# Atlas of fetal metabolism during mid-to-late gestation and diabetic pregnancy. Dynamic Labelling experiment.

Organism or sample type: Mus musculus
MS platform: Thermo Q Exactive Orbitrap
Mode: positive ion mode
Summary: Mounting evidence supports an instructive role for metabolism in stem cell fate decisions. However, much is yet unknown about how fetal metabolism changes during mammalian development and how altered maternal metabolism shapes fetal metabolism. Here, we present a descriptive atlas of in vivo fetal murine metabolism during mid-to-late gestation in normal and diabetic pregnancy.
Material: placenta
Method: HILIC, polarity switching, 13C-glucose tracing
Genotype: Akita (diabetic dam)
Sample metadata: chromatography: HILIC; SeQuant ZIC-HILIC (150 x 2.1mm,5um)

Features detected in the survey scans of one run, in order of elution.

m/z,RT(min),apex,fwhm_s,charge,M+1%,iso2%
663.9652,21.29,4.3e3,62,-,-,-
391.9590,21.29,3.8e3,75,-,-,-
274.9431,21.34,6.5e4,393,-,-,-
138.0547,21.34,7.2e3,693,-,-,-
148.0601,21.34,4.4e3,81,-,-,-
418.8913,21.34,4.1e3,49,-,-,-
105.0700,21.34,3.6e3,29,-,-,-
212.1051,21.40,4.5e4,303,-,-,-
277.0940,21.40,8.9e3,293,-,-,-
175.0001,21.40,6.2e3,247,-,-,-
278.9403,21.40,6.1e3,277,-,-,-
153.1019,21.40,5.4e3,319,-,-,-
471.8814,21.40,5.1e3,264,-,-,-
516.8576,21.40,3.7e3,52,-,-,-
171.1200,21.40,3.7e3,420,-,-,-
273.9591,21.45,2.3e4,336,-,-,-
96.0238,21.45,2.1e4,247,-,-,-
274.9931,21.45,2.1e4,373,-,-,-
453.8700,21.45,1.7e4,254,-,-,-
390.8758,21.45,1.2e4,383,-,-,-
100.0395,21.45,7.7e3,456,-,-,-
242.1572,21.45,6.8e3,303,-,-,-
354.9170,21.45,5.0e3,323,-,-,-
674.7588,21.45,4.7e3,16,-,-,-
215.0156,21.45,4.6e3,104,-,-,-
138.9630,21.45,4.2e3,23,-,-,-
233.9669,21.51,8.4e4,297,-,-,-
214.0984,21.51,5.4e4,349,1,12,7
120.1018,21.51,5.3e4,196,1,7,-
261.1201,21.51,5.2e4,306,-,-,-
315.0786,21.51,1.8e4,107,-,-,-
338.9068,21.51,1.4e4,373,-,-,-
250.9933,21.51,1.3e4,247,-,-,-
554.8134,21.51,1.3e4,353,-,-,-
318.9378,21.51,1.1e4,539,-,-,-
112.0757,21.51,1.1e4,120,-,-,-
294.9299,21.51,7.4e3,224,-,-,-
346.9807,21.51,7.1e3,254,-,-,-
275.9426,21.51,7.1e3,320,-,-,-
313.9821,21.51,6.4e3,270,-,-,-
329.9541,21.51,6.2e3,264,-,-,-
199.9968,21.51,6.1e3,346,-,-,-
294.9173,21.51,4.9e3,274,-,-,-
212.0605,21.51,4.7e3,71,-,-,-
472.8653,21.51,4.4e3,198,-,-,-
468.8527,21.51,4.3e3,146,-,-,-
393.9045,21.51,4.3e3,52,-,-,-
172.1095,21.51,4.0e3,36,-,-,-
311.9438,21.56,5.0e4,326,-,-,-
256.9328,21.56,1.4e4,342,-,-,-
251.9774,21.56,1.1e4,273,-,-,-
212.1130,21.56,7.6e3,98,-,-,-
157.1220,21.56,6.5e3,307,-,-,-
498.8467,21.56,5.0e3,277,-,-,-
260.9424,21.56,4.6e3,149,-,-,-
213.1840,21.56,4.3e3,33,-,-,-
230.2468,21.56,4.3e3,29,-,-,-
198.0158,21.56,4.2e3,39,-,-,-
373.9439,21.56,3.9e3,26,-,-,-
259.9636,21.56,3.8e3,111,-,-,-
212.1176,21.56,3.4e3,29,-,-,-
532.8315,21.56,3.4e3,36,-,-,-
240.1415,21.61,2.3e4,362,-,-,-
212.0775,21.61,1.1e4,23,-,-,-
217.0059,21.61,7.8e3,202,-,-,-
232.0397,21.61,7.1e3,225,-,-,-
96.0446,21.61,6.4e3,369,-,-,-
569.9539,21.61,5.6e3,124,-,-,-
275.9225,21.61,5.4e3,169,-,-,-
206.0889,21.61,5.3e3,532,-,-,-
155.0812,21.61,4.8e3,140,-,-,-
450.0088,21.61,4.7e3,287,-,-,-
197.1166,21.61,4.6e3,208,-,-,-
143.0699,21.61,4.5e3,499,-,-,-
421.1716,21.61,3.8e3,65,-,-,-
175.9972,21.61,3.6e3,117,-,-,-
212.0839,21.67,4.6e4,241,-,-,-
423.1811,21.67,9.2e3,114,-,-,-
210.0788,21.67,3.6e3,20,-,-,-
163.0290,21.73,4.0e4,306,-,-,-
293.9333,21.73,2.2e4,326,-,-,-
139.0291,21.73,1.7e4,215,-,-,-
122.0027,21.73,8.9e3,228,-,-,-
312.8988,21.73,6.7e3,306,-,-,-
139.0863,21.73,5.8e3,250,-,-,-
184.0634,21.73,5.0e3,137,-,-,-
290.9170,21.73,4.8e3,303,-,-,-
149.0957,21.73,4.6e3,159,-,-,-
188.1279,21.73,4.0e3,49,-,-,-
97.0078,21.73,3.6e3,55,-,-,-
449.9000,21.73,3.2e3,23,-,-,-
188.0915,21.73,3.1e3,33,-,-,-
212.0807,21.78,1.7e4,130,-,-,-
690.7940,21.78,1.1e4,339,-,-,-
144.0652,21.78,5.7e3,539,-,-,-
235.9638,21.78,5.7e3,290,-,-,-
276.9401,21.78,5.6e3,339,-,-,-
95.0398,21.78,4.4e3,150,-,-,-
152.0702,21.78,4.4e3,224,-,-,-
256.2625,21.78,3.6e3,39,-,-,-
129.1384,21.78,3.4e3,46,-,-,-
222.9951,21.83,9.5e3,257,-,-,-
262.1234,21.83,7.7e3,274,-,-,-
146.1172,21.83,5.5e3,173,-,-,-
199.0958,21.83,4.2e3,91,-,-,-
151.0862,21.83,3.6e3,39,-,-,-
212.0862,21.89,4.0e4,137,-,-,-
88.0396,21.89,7.6e3,234,-,-,-
262.1428,21.89,4.0e3,104,-,-,-
297.9591,21.94,2.2e4,456,-,-,-
212.1086,21.94,1.7e4,72,1,19,-
198.9958,21.94,5.2e3,237,-,-,-
132.1017,21.94,4.9e3,575,-,-,-
140.1067,21.94,4.3e3,81,-,-,-
271.2255,21.94,3.8e3,23,-,-,-
112.0394,21.94,3.4e3,29,-,-,-
170.0808,21.94,3.0e3,36,-,-,-
195.0873,21.99,2.7e4,374,-,-,-
215.0938,21.99,2.4e4,326,-,-,-
162.0449,21.99,1.2e4,228,-,-,-
188.0241,21.99,1.0e4,198,-,-,-
87.0444,21.99,5.7e3,163,-,-,-
360.9011,21.99,5.0e3,221,-,-,-
585.9884,21.99,4.8e3,416,-,-,-
212.1177,21.99,4.6e3,36,-,-,-
195.1376,21.99,4.6e3,579,-,-,-
352.9362,21.99,4.6e3,29,-,-,-
344.2266,21.99,4.3e3,68,-,-,-
573.8183,21.99,4.0e3,241,-,-,-
98.0966,21.99,3.4e3,46,-,-,-
493.8633,21.99,2.7e3,33,-,-,-
374.9020,22.05,7.7e4,493,1,15,-
112.0757,22.05,1.0e4,29,-,-,-
212.0772,22.05,9.7e3,29,-,-,-
156.0024,22.05,6.3e3,224,-,-,-
173.0165,22.05,5.7e3,179,-,-,-
105.0700,22.05,4.9e3,56,-,-,-
356.8905,22.05,4.8e3,36,-,-,-
121.0187,22.10,4.4e4,225,-,-,-
416.8704,22.10,8.3e3,293,-,-,-
202.0679,22.10,6.2e3,539,-,-,-
194.1365,22.10,3.9e3,43,-,-,-
445.1632,22.16,1.8e4,179,-,-,-
196.0801,22.16,1.5e4,304,-,-,-
278.9272,22.16,6.7e3,46,-,-,-
143.0812,22.16,6.5e3,218,-,-,-
140.0703,22.16,6.2e3,131,-,-,-
253.1788,22.16,4.2e3,124,-,-,-
656.2493,22.16,3.5e3,29,-,-,-
216.1221,22.16,3.4e3,29,-,-,-
152.1067,22.16,3.2e3,33,-,-,-
241.0061,22.16,3.0e3,33,-,-,-
378.8735,22.21,1.8e4,59,-,-,-
460.8213,22.21,8.5e3,36,-,-,-
338.8935,22.21,8.4e3,65,-,-,-
298.9220,22.21,5.2e3,36,-,-,-
174.1121,22.21,4.0e3,114,-,-,-
181.0856,22.21,3.1e3,26,-,-,-
177.1271,22.21,3.0e3,16,-,-,-
296.9250,22.27,6.1e4,352,-,-,-
241.1538,22.27,4.6e4,439,-,-,-
422.8628,22.27,1.3e4,59,-,-,-
165.0083,22.27,7.6e3,150,-,-,-
774.7744,22.27,4.2e3,49,-,-,-
151.0750,22.27,4.0e3,150,-,-,-
168.1015,22.27,4.0e3,59,-,-,-
360.8630,22.32,1.3e4,85,-,-,-
422.8373,22.32,8.6e3,29,-,-,-
382.8446,22.32,5.4e3,42,-,-,-
178.9684,22.32,5.3e3,195,-,-,-
195.9823,22.32,4.9e3,195,-,-,-
141.0543,22.32,3.4e3,52,-,-,-
186.1123,22.32,3.0e3,23,-,-,-
300.8964,22.38,1.8e4,36,-,-,-
278.9144,22.38,6.3e3,189,-,-,-
202.9332,22.38,4.2e3,29,-,-,-
322.9042,22.38,4.1e3,16,-,-,-
462.8548,22.38,4.0e3,13,-,-,-
200.1277,22.38,3.6e3,114,-,-,-
212.0808,22.43,1.6e4,36,-,-,-
400.8554,22.43,1.5e4,33,-,-,-
87.0556,22.43,1.1e4,301,-,-,-
200.9500,22.43,8.6e3,49,-,-,-
466.8264,22.43,6.5e3,29,-,-,-
297.9247,22.43,6.4e3,329,-,-,-
344.8857,22.43,5.5e3,26,-,-,-
186.9116,22.43,5.0e3,26,-,-,-
300.9088,22.43,4.9e3,23,-,-,-
528.8267,22.43,4.6e3,23,-,-,-
138.0911,22.43,4.1e3,69,-,-,-
362.8964,22.48,1.6e4,39,-,-,-
322.8782,22.48,1.2e4,29,-,-,-
444.8450,22.48,1.0e4,33,-,-,-
488.8083,22.48,6.9e3,26,-,-,-
98.0715,22.48,5.6e3,293,-,-,-
212.1278,22.48,5.1e3,42,-,-,-
616.7824,22.48,4.4e3,33,-,-,-
280.9348,22.48,4.3e3,16,-,-,-
280.9222,22.48,3.7e3,17,-,-,-
366.8679,22.54,9.0e3,23,-,-,-
97.0763,22.54,6.9e3,394,-,-,-
550.8101,22.54,6.9e3,30,-,-,-
240.9425,22.54,6.5e3,33,-,-,-
572.7903,22.54,6.1e3,23,-,-,-
226.9037,22.54,5.4e3,20,-,-,-
528.8004,22.54,5.1e3,16,-,-,-
644.7661,22.54,4.9e3,16,-,-,-
234.0887,22.54,4.8e3,13,-,-,-
137.0246,22.54,4.5e3,127,-,-,-
396.8470,22.54,4.4e3,30,-,-,-
450.8500,22.54,3.5e3,20,-,-,-
196.9665,22.59,2.6e4,349,-,-,-
388.8495,22.59,8.2e3,26,-,-,-
494.8133,22.59,6.8e3,17,-,-,-
85.0400,22.59,4.9e3,241,-,-,-
472.8322,22.59,4.8e3,16,-,-,-
111.0918,22.59,4.7e3,413,-,-,-
142.0052,22.65,1.6e4,46,-,-,-
100.9792,22.65,1.1e4,33,-,-,-
225.1840,22.65,4.1e3,88,-,-,-
102.0551,22.71,5.5e4,245,-,-,-
143.9844,22.71,8.5e3,47,-,-,-
656.7750,22.71,6.6e3,23,-,-,-
478.8352,22.71,5.6e3,13,-,-,-
141.1019,22.71,4.9e3,297,-,-,-
85.0764,22.71,4.2e3,137,-,-,-
118.9896,22.71,3.3e3,30,-,-,-
584.7979,22.76,1.2e4,17,-,-,-
531.8139,22.76,1.1e4,17,-,-,-
97.0399,22.76,1.1e4,323,-,-,-
352.8985,22.76,1.0e4,54,-,-,-
143.1063,22.76,1.0e4,290,-,-,-
498.8286,22.76,9.5e3,17,-,-,-
484.8409,22.76,9.4e3,26,-,-,-
690.7638,22.76,8.9e3,17,-,-,-
418.8700,22.76,7.7e3,20,-,-,-
435.8538,22.82,4.2e4,20,-,-,-
466.8404,22.82,3.6e4,20,-,-,-
782.7731,22.82,2.7e4,20,-,-,-
393.8630,22.82,2.3e4,20,-,-,-
656.7998,22.82,1.9e4,20,-,-,-
378.9038,22.82,1.8e4,50,-,-,-
477.8452,22.82,1.6e4,17,-,-,-
762.7631,22.82,1.3e4,13,-,-,-
625.7824,22.82,1.2e4,13,-,-,-
539.8449,22.82,1.2e4,13,-,-,-
793.7641,22.82,1.1e4,13,-,-,-
711.7526,22.82,1.0e4,13,-,-,-
462.1447,22.82,1.0e4,212,-,-,-
689.7731,22.82,9.7e3,13,-,-,-
484.8937,22.82,8.9e3,50,-,-,-
202.9454,22.82,8.4e3,61,-,-,-
131.1064,22.82,7.5e3,257,-,-,-
129.0908,22.82,6.2e3,319,-,-,-
551.8109,22.82,6.2e3,23,-,-,-
542.3191,22.82,6.0e3,13,-,-,-
124.0967,22.82,4.6e3,85,-,-,-
658.7724,22.87,7.3e4,24,-,-,-
530.8268,22.87,7.0e4,24,-,-,-
592.8006,22.87,6.8e4,24,-,-,-
614.8090,22.87,6.4e4,20,-,-,-
508.8449,22.87,6.2e4,20,-,-,-
592.8267,22.87,6.0e4,20,-,-,-
636.7909,22.87,5.3e4,24,-,-,-
541.8180,22.87,5.3e4,17,-,-,-
720.7727,22.87,4.2e4,20,-,-,-
698.7906,22.87,4.1e4,20,-,-,-
499.8265,22.87,3.7e4,20,-,-,-
676.8092,22.87,3.7e4,17,-,-,-
570.8451,22.87,3.5e4,20,-,-,-
358.8911,22.87,3.5e4,17,-,-,-
486.8625,22.87,3.5e4,23,-,-,-
216.0658,22.87,3.4e4,87,-,-,-
286.9272,22.87,3.0e4,57,-,-,-
804.7558,22.87,2.9e4,17,-,-,-
519.8372,22.87,2.7e4,20,-,-,-
826.7368,22.87,2.6e4,13,-,-,-
605.7905,22.87,2.6e4,13,-,-,-
764.7357,22.87,2.6e4,27,-,-,-
654.8273,22.87,2.5e4,27,-,-,-
698.7632,22.87,2.4e4,27,-,-,-
256.0580,22.87,2.1e4,27,-,-,-
413.8586,22.87,2.1e4,17,-,-,-
583.8086,22.87,2.1e4,17,-,-,-
742.7548,22.87,2.0e4,30,-,-,-
561.8269,22.87,2.0e4,17,-,-,-
625.7997,22.87,2.0e4,13,-,-,-
127.9695,22.87,1.9e4,27,-,-,-
760.7903,22.87,1.8e4,13,-,-,-
128.9612,22.87,1.8e4,44,-,-,-
709.7818,22.87,1.7e4,13,-,-,-
188.1752,22.87,1.7e4,63,-,-,-
687.7995,22.87,1.7e4,13,-,-,-
740.7831,22.87,1.7e4,13,-,-,-
420.8652,22.87,1.6e4,34,-,-,-
466.8545,22.87,1.6e4,17,-,-,-
928.7542,22.87,1.6e4,13,-,-,-
550.8359,22.87,1.6e4,23,-,-,-
751.7730,22.87,1.5e4,13,-,-,-
645.8093,22.87,1.5e4,13,-,-,-
906.7736,22.87,1.5e4,17,-,-,-
716.8266,22.87,1.5e4,10,-,-,-
594.8006,22.87,1.5e4,17,-,-,-
729.7905,22.87,1.5e4,13,-,-,-
822.7903,22.87,1.5e4,17,-,-,-
718.7996,22.87,1.4e4,13,-,-,-
844.7722,22.87,1.4e4,13,-,-,-
581.8364,22.87,1.3e4,13,-,-,-
89.0713,22.87,1.3e4,216,-,-,-
115.0502,22.87,1.3e4,157,-,-,-
632.8452,22.87,1.2e4,17,-,-,-
272.9141,22.87,1.2e4,54,-,-,-
835.7545,22.87,1.1e4,13,-,-,-
548.8629,22.87,1.1e4,17,-,-,-
72.0449,22.87,1.1e4,264,-,-,-
623.8267,22.87,1.0e4,13,-,-,-
447.3462,22.87,9.7e3,20,-,-,-
398.8837,22.87,9.5e3,17,-,-,-
802.7807,22.87,9.3e3,13,-,-,-
138.0659,22.87,8.5e3,192,-,-,-
141.0655,22.87,7.9e3,409,-,-,-
228.0059,22.87,6.9e3,33,-,-,-
166.9745,22.92,8.2e4,27,-,-,-
252.9275,22.92,7.3e4,17,-,-,-
296.9170,22.92,5.6e4,20,-,-,-
314.9016,22.92,5.5e4,20,-,-,-
464.8812,22.92,2.2e4,20,-,-,-
144.9926,22.92,2.0e4,70,-,-,-
354.8937,22.92,1.9e4,23,-,-,-
212.9352,22.92,1.3e4,13,-,-,-
101.0711,22.92,8.7e3,216,-,-,-
157.0854,22.92,7.3e3,480,-,-,-
400.2426,22.98,6.4e4,17,1,21,-
292.8752,22.98,4.5e4,17,-,-,-
128.9464,22.98,2.8e4,34,-,-,-
162.9530,22.98,2.7e4,44,-,-,-
128.9448,22.98,2.5e4,30,-,-,-
226.9038,22.98,2.1e4,24,-,-,-
151.1114,22.98,1.5e4,440,-,-,-
186.9115,22.98,1.2e4,20,-,-,-
167.1063,22.98,1.2e4,383,-,-,-
316.9037,22.98,1.2e4,57,-,-,-
185.1532,22.98,1.1e4,34,-,-,-
306.9013,22.98,1.0e4,24,-,-,-
317.9150,22.98,1.0e4,20,-,-,-
235.1686,22.98,8.1e3,135,-,-,-
184.9194,22.98,7.6e3,71,-,-,-
130.0648,22.98,7.1e3,41,-,-,-
128.9643,22.98,6.5e3,40,-,-,-
194.1146,23.04,8.6e4,14,-,-,-
279.1580,23.04,8.2e4,14,-,-,-
220.1325,23.04,7.4e4,14,-,-,-
163.0749,23.04,7.0e4,14,-,-,-
161.0957,23.04,7.0e4,14,-,-,-
353.2057,23.04,6.9e4,17,-,-,-
95.0606,23.04,6.5e4,910,-,-,-
296.9251,23.04,6.0e4,17,-,-,-
218.9481,23.04,5.5e4,20,-,-,-
199.1687,23.04,5.5e4,17,-,-,-
107.0703,23.04,5.4e4,17,-,-,-
314.3041,23.04,5.2e4,14,-,-,-
211.1687,23.04,4.8e4,17,-,-,-
301.1399,23.04,4.6e4,10,-,-,-
252.0243,23.04,4.3e4,37,-,-,-
193.1331,23.04,4.2e4,23,-,-,-
151.0961,23.04,4.1e4,14,-,-,-
375.1875,23.04,3.8e4,17,-,-,-
296.0504,23.04,3.6e4,51,-,-,-
286.2729,23.04,3.6e4,14,-,-,-
212.1638,23.04,3.5e4,10,-,-,-
219.0984,23.04,3.4e4,17,-,-,-
294.2053,23.04,3.3e4,14,-,-,-
283.1642,23.04,3.3e4,17,-,-,-
329.0039,23.04,3.2e4,14,-,-,-
111.1169,23.04,3.2e4,17,-,-,-
214.1794,23.04,3.2e4,13,-,-,-
153.0905,23.04,3.2e4,17,-,-,-
315.2519,23.04,3.0e4,17,-,-,-
274.9428,23.04,2.9e4,17,-,-,-
327.0069,23.04,2.9e4,14,-,-,-
335.1952,23.04,2.9e4,14,-,-,-
119.0855,23.04,2.7e4,20,-,-,-
406.2208,23.04,2.6e4,17,-,-,-
137.0956,23.04,2.6e4,17,-,-,-
123.1168,23.04,2.5e4,20,-,-,-
249.1842,23.04,2.4e4,10,-,-,-
227.2000,23.04,2.4e4,10,-,-,-
107.0856,23.04,2.3e4,20,-,-,-
177.0542,23.04,2.3e4,17,-,-,-
317.9959,23.04,2.2e4,27,-,-,-
240.9298,23.04,2.2e4,20,-,-,-
370.2324,23.04,2.1e4,20,-,-,-
177.1269,23.04,2.1e4,14,-,-,-
121.9660,23.04,2.1e4,17,-,-,-
197.1531,23.04,2.0e4,17,-,-,-
362.0218,23.04,1.9e4,51,-,-,-
141.0906,23.04,1.8e4,360,-,-,-
139.1114,23.04,1.7e4,232,-,-,-
127.1116,23.04,1.7e4,40,-,-,-
135.1164,23.04,1.7e4,17,-,-,-
